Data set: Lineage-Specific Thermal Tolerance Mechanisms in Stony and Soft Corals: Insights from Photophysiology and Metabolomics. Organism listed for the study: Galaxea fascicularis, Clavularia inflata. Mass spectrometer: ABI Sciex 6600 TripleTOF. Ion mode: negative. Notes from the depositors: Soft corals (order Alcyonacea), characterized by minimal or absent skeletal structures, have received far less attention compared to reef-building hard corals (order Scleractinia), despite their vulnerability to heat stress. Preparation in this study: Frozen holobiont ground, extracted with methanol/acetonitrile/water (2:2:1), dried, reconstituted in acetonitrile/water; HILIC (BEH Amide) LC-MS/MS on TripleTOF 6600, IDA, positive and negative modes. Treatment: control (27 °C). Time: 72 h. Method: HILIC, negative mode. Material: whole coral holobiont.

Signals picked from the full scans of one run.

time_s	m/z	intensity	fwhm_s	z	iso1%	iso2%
23	829.651	5.9e3	2	-	-	-
23	367.102	5.6e3	3	-	-	-
23	460.102	5.4e3	2	-	-	-
23	451.322	5.4e3	2	-	-	-
23	239.050	5.0e3	3	-	-	-
23	178.991	4.8e3	3	-	-	-
23	707.445	4.8e3	3	-	-	-
23	754.845	4.6e3	3	-	-	-
23	676.450	4.2e3	3	-	-	-
23	432.956	4.2e3	2	-	-	-
23	859.636	3.7e3	2	-	-	-
23	777.527	2.4e3	4	-	-	-
23	302.076	2.3e3	3	-	-	-
23	211.017	2.3e3	3	-	-	-
24	707.508	2.7e4	4	-	-	-
24	361.113	1.4e4	4	1	15	14
24	218.044	7.5e3	4	-	-	-
24	292.252	3.2e3	3	-	-	-
25	337.203	3.1e4	3	1	20	-
25	634.443	1.6e4	2	-	-	-
25	677.459	1.4e4	3	-	-	-
25	318.063	1.3e4	5	-	-	-
25	364.920	1.1e4	2	-	-	-
25	491.317	8.2e3	4	1	25	-
25	178.879	6.4e3	4	-	-	-
25	279.161	5.2e3	4	-	-	-
25	648.465	5.2e3	3	-	-	-
25	351.119	5.1e3	4	-	-	-
25	180.877	4.0e3	3	-	-	-
25	559.330	3.9e3	2	-	-	-
25	365.072	3.3e3	2	-	-	-
25	346.111	3.1e3	2	-	-	-
25	291.162	2.4e3	3	-	-	-
25	665.420	3.2e4	4	1	40	-
25	479.280	3.0e4	4	1	27	-
25	419.244	1.4e4	4	1	17	-
25	465.300	1.0e4	3	-	-	-
25	671.381	9.9e3	4	1	50	-
25	477.301	9.8e3	3	-	-	-
25	446.087	8.0e3	6	-	-	-
25	447.275	8.0e3	3	-	-	-
25	669.447	7.1e3	4	-	-	-
25	859.571	6.9e3	3	-	-	-
25	235.099	6.3e3	5	-	-	-
25	845.555	6.0e3	3	-	-	-
25	263.131	5.5e3	4	-	-	-
25	693.456	5.2e3	3	-	-	-
25	264.310	5.2e3	3	-	-	-
25	645.449	4.9e3	3	-	-	-
25	693.343	4.0e3	4	1	38	-
25	493.297	3.9e3	5	-	-	-
25	674.385	3.2e3	3	-	-	-
25	253.028	2.4e3	4	-	-	-
25	463.285	2.0e3	2	-	-	-
26	223.100	2.9e4	5	1	11	-
26	277.146	2.7e4	4	2	27	-
26	695.471	2.5e4	3	1	38	14
26	613.387	2.4e4	4	1	41	-
26	723.503	2.4e4	4	1	41	14
26	237.115	1.9e4	4	1	9	-
26	603.403	1.9e4	3	1	33	-
26	653.425	1.8e4	3	-	-	-
26	381.228	1.7e4	4	1	21	-
26	655.431	1.6e4	3	1	37	-
26	625.388	1.5e4	3	1	35	-
26	157.900	1.1e4	4	-	-	-
26	897.413	1.1e4	3	1	43	-
26	899.425	9.1e3	3	-	-	-
26	307.156	8.8e3	4	-	-	-
26	631.431	8.7e3	4	1	35	-
26	751.531	8.2e3	3	1	35	-
26	871.394	7.6e3	3	-	-	-
26	535.362	7.5e3	3	1	23	88
26	209.117	7.3e3	3	-	-	-
26	247.099	7.0e3	4	-	-	-
26	640.408	6.9e3	3	-	-	-
26	475.342	5.6e3	3	-	-	-
26	599.371	5.5e3	4	-	-	-
26	334.164	5.4e3	3	-	-	-
26	280.943	4.6e3	4	-	-	-
26	831.543	4.5e3	3	-	-	-
26	365.198	4.2e3	3	-	-	-
26	569.315	3.8e3	3	-	-	-
26	245.083	3.7e3	4	-	-	-
26	140.035	3.3e3	4	-	-	-
26	335.185	3.2e3	4	-	-	-
26	644.439	3.1e3	3	-	-	-
26	646.353	2.9e3	3	-	-	-
26	660.366	2.7e3	3	-	-	-
26	895.393	2.6e3	3	-	-	-
26	578.562	2.4e3	3	-	-	-
26	737.480	2.0e3	3	-	-	-
26	650.370	1.7e3	4	-	-	-
27	652.406	1.4e4	4	-	-	-
27	209.084	1.2e4	5	-	-	-
27	667.433	1.2e4	3	1	33	-
27	425.254	9.5e3	4	-	-	-
27	242.853	9.0e3	4	-	-	-
27	767.527	7.4e3	3	-	-	-
27	294.841	5.6e3	4	-	-	-
27	278.147	4.4e3	3	-	-	-
27	679.331	3.2e3	4	-	-	-
27	549.354	3.2e3	3	-	-	-
27	292.843	3.0e3	3	-	-	-
27	563.589	2.7e3	4	-	-	-
27	498.948	1.8e3	3	-	-	-
27	294.058	1.8e3	4	-	-	-
27	413.132	1.1e4	5	1	22	-
27	739.496	5.9e3	4	-	-	-
27	373.112	4.8e3	4	-	-	-
27	805.542	4.7e3	3	1	46	-
27	226.828	4.5e3	4	-	-	-
27	311.783	3.7e3	4	-	-	-
27	338.124	3.1e3	3	-	-	-
28	417.206	2.3e4	3	1	26	-
28	487.179	1.8e4	4	-	-	-
28	331.059	9.8e3	4	-	-	-
28	469.280	8.4e3	4	-	-	-
28	342.198	7.4e3	3	-	-	-
28	348.896	6.7e3	6	-	-	-
28	495.274	5.1e3	4	-	-	-
28	471.938	5.0e3	5	-	-	-
28	198.039	4.9e3	3	-	-	-
28	445.188	4.5e3	3	-	-	-
28	665.473	4.2e3	4	-	-	-
28	783.520	3.2e3	3	-	-	-
28	687.423	2.9e3	3	-	-	-
28	195.068	2.8e3	4	-	-	-
28	403.189	2.6e3	3	-	-	-
28	439.122	2.3e3	3	-	-	-
28	711.465	2.0e3	3	-	-	-
28	285.018	1.8e3	3	-	-	-
28	591.528	1.7e3	4	-	-	-
28	163.039	2.1e4	5	-	-	-
28	443.173	1.9e4	3	-	-	-
28	419.105	1.5e4	3	1	26	-
28	279.125	1.3e4	4	-	-	-
28	288.085	1.2e4	5	-	-	-
28	424.712	1.1e4	5	-	-	-
28	338.186	1.1e4	3	-	-	-
28	481.292	1.0e4	3	1	25	-
28	585.450	1.0e4	3	1	32	-
28	411.093	9.9e3	4	-	-	-
28	555.403	9.8e3	3	-	-	-
28	513.305	8.0e3	3	-	-	-
28	272.057	6.9e3	4	-	-	-
28	351.184	6.9e3	3	-	-	-
28	280.253	4.9e3	3	-	-	-
28	538.351	4.8e3	3	-	-	-
28	296.211	4.3e3	3	-	-	-
28	410.156	2.7e3	3	-	-	-
28	290.058	2.4e3	4	-	-	-
29	199.880	1.4e4	8	-	-	-
29	319.940	1.2e4	4	-	-	-
29	317.941	1.2e4	3	-	-	-
29	426.709	1.1e4	5	-	-	-
29	497.291	1.1e4	3	-	-	-
29	367.177	9.7e3	4	-	-	-
29	312.062	8.4e3	3	-	-	-
29	169.013	8.0e3	3	-	-	-
29	252.045	5.1e3	3	-	-	-
29	280.039	4.7e3	3	-	-	-
29	287.094	4.4e3	3	-	-	-
29	507.306	3.8e3	5	-	-	-
29	313.995	3.6e3	5	-	-	-
29	181.012	3.3e3	3	-	-	-
29	300.784	1.8e3	3	-	-	-
30	240.032	2.6e4	4	-	-	-
30	216.931	2.3e4	3	-	-	-
30	214.934	2.2e4	3	-	-	-
30	744.536	1.8e4	3	-	-	-
30	335.166	1.3e4	3	-	-	-
30	647.242	1.0e4	3	-	-	-
30	411.201	9.4e3	3	-	-	-
30	236.095	9.4e3	3	-	-	-
30	742.520	6.8e3	3	-	-	-
30	438.803	6.4e3	3	-	-	-
30	157.122	5.2e3	5	-	-	-
30	376.213	3.6e3	3	-	-	-
30	523.304	2.7e3	4	-	-	-
30	621.857	2.9e4	3	2	39	-
30	573.871	2.7e4	3	2	37	-
30	529.300	2.7e4	3	-	-	-
30	813.594	2.5e4	5	1	56	-
30	619.858	2.1e4	3	-	-	-
30	808.578	1.9e4	3	-	-	-
30	574.872	1.8e4	4	2	38	-
30	346.772	1.5e4	6	-	-	-
30	572.872	1.4e4	3	-	-	-
30	353.824	1.0e4	3	-	-	-
30	595.869	8.1e3	3	-	-	-
30	82.961	8.0e3	3	-	-	-
30	262.072	5.6e3	4	-	-	-
30	196.975	4.4e3	3	-	-	-
31	656.482	3.1e4	3	-	-	-
31	643.854	3.0e4	3	-	-	-
31	383.173	2.9e4	3	-	-	-
31	667.846	2.1e4	4	2	58	-
31	239.094	2.1e4	3	-	-	-
31	304.200	1.1e4	3	-	-	-
